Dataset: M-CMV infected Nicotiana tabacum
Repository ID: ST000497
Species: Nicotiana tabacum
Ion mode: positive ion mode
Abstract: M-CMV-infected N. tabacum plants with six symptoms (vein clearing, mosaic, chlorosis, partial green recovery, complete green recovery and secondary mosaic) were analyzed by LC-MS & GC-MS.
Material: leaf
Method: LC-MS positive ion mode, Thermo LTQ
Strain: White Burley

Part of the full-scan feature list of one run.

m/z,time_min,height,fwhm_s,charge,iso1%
165.0,0.02,6.9e4,2,-,-
182.9,0.02,5.5e4,2,-,-
264.9,0.02,2.6e4,2,-,-
281.9,0.02,2.3e4,2,-,-
156.2,0.52,2.8e4,2,-,-
403.8,0.52,2.4e4,6,-,-
232.3,0.52,2.2e4,2,-,-
460.2,0.52,2.2e4,1,-,-
518.1,0.52,2.1e4,2,-,-
264.0,0.52,2.1e4,2,-,-
486.0,0.52,1.9e4,3,-,-
724.7,0.52,1.6e4,3,-,-
497.0,0.52,1.3e4,6,-,-
203.1,0.53,2.7e4,7,-,-
362.8,0.53,1.4e4,2,-,-
255.0,0.53,1.4e4,7,-,-
593.1,0.53,1.3e4,6,-,-
515.1,0.53,2.9e4,3,-,-
529.1,0.53,2.8e4,3,-,-
264.9,0.53,2.4e4,5,-,-
231.1,0.53,2.0e4,4,-,-
601.0,0.53,2.0e4,5,-,-
306.0,0.53,1.9e4,3,-,-
728.6,0.53,1.8e4,2,-,-
732.1,0.53,1.8e4,4,-,-
666.8,0.53,1.7e4,5,-,-
615.7,0.53,1.7e4,3,-,-
645.0,0.53,1.6e4,6,-,-
658.8,0.53,1.6e4,3,-,-
775.2,0.53,1.6e4,3,-,-
996.4,0.53,1.5e4,3,-,-
681.3,0.53,1.4e4,5,-,-
704.9,0.53,1.4e4,4,-,-
205.0,0.54,4.3e4,6,-,-
512.9,0.54,3.9e4,4,-,-
332.8,0.54,3.7e4,2,1,32
415.1,0.54,3.0e4,4,-,-
514.0,0.54,2.9e4,4,-,-
126.0,0.54,2.4e4,5,-,-
554.8,0.54,2.4e4,5,-,-
276.9,0.54,2.2e4,6,-,-
609.7,0.54,2.1e4,3,-,-
444.3,0.54,2.1e4,4,-,-
418.6,0.54,2.1e4,3,-,-
212.7,0.54,2.0e4,5,-,-
278.1,0.54,2.0e4,3,-,-
545.2,0.54,2.0e4,2,-,-
685.1,0.54,2.0e4,5,-,-
274.9,0.54,1.8e4,4,-,-
484.5,0.54,1.7e4,5,-,-
696.7,0.54,1.7e4,4,1,66
142.3,0.54,1.6e4,3,-,-
362.2,0.54,1.6e4,4,-,-
201.1,0.54,1.6e4,8,-,-
424.6,0.54,1.6e4,6,-,-
560.4,0.54,1.5e4,5,-,-
190.0,0.54,1.5e4,5,-,-
499.0,0.54,1.4e4,5,-,-
875.9,0.54,1.4e4,3,-,-
472.4,0.54,1.3e4,5,-,-
293.1,0.54,1.3e4,3,-,-
906.2,0.54,1.3e4,3,-,-
679.4,0.54,1.3e4,2,-,-
194.2,0.55,7.1e4,4,-,-
348.5,0.55,5.6e4,5,1,37
262.1,0.55,5.4e4,4,-,-
160.0,0.55,4.4e4,5,-,-
142.9,0.55,4.4e4,4,-,-
286.6,0.55,3.4e4,6,-,-
347.4,0.55,3.3e4,3,-,-
417.6,0.55,3.2e4,2,-,-
175.9,0.55,3.1e4,3,-,-
402.7,0.55,3.0e4,6,-,-
162.0,0.55,3.0e4,4,-,-
252.0,0.55,3.0e4,6,-,-
305.4,0.55,2.6e4,3,-,-
851.3,0.55,2.4e4,2,-,-
487.1,0.55,2.3e4,4,-,-
238.9,0.55,2.2e4,5,-,-
530.1,0.55,2.1e4,5,-,-
306.6,0.55,2.1e4,5,-,-
688.8,0.55,2.1e4,2,-,-
257.2,0.55,2.0e4,2,-,-
212.2,0.55,1.9e4,5,-,-
824.9,0.55,1.9e4,2,-,-
302.9,0.55,1.8e4,3,-,-
579.1,0.55,1.8e4,5,-,-
660.4,0.55,1.7e4,3,-,-
480.9,0.55,1.7e4,6,-,-
532.3,0.55,1.6e4,3,-,-
691.8,0.55,1.6e4,6,-,-
682.8,0.55,1.5e4,5,-,-
853.2,0.55,1.5e4,2,-,-
788.5,0.55,1.4e4,4,-,-
686.1,0.55,1.4e4,4,-,-
256.3,0.55,1.3e4,5,-,-
537.1,0.55,1.3e4,3,-,-
671.3,0.55,1.3e4,3,-,-
177.0,0.55,6.1e4,5,-,-
249.9,0.55,5.5e4,3,-,-
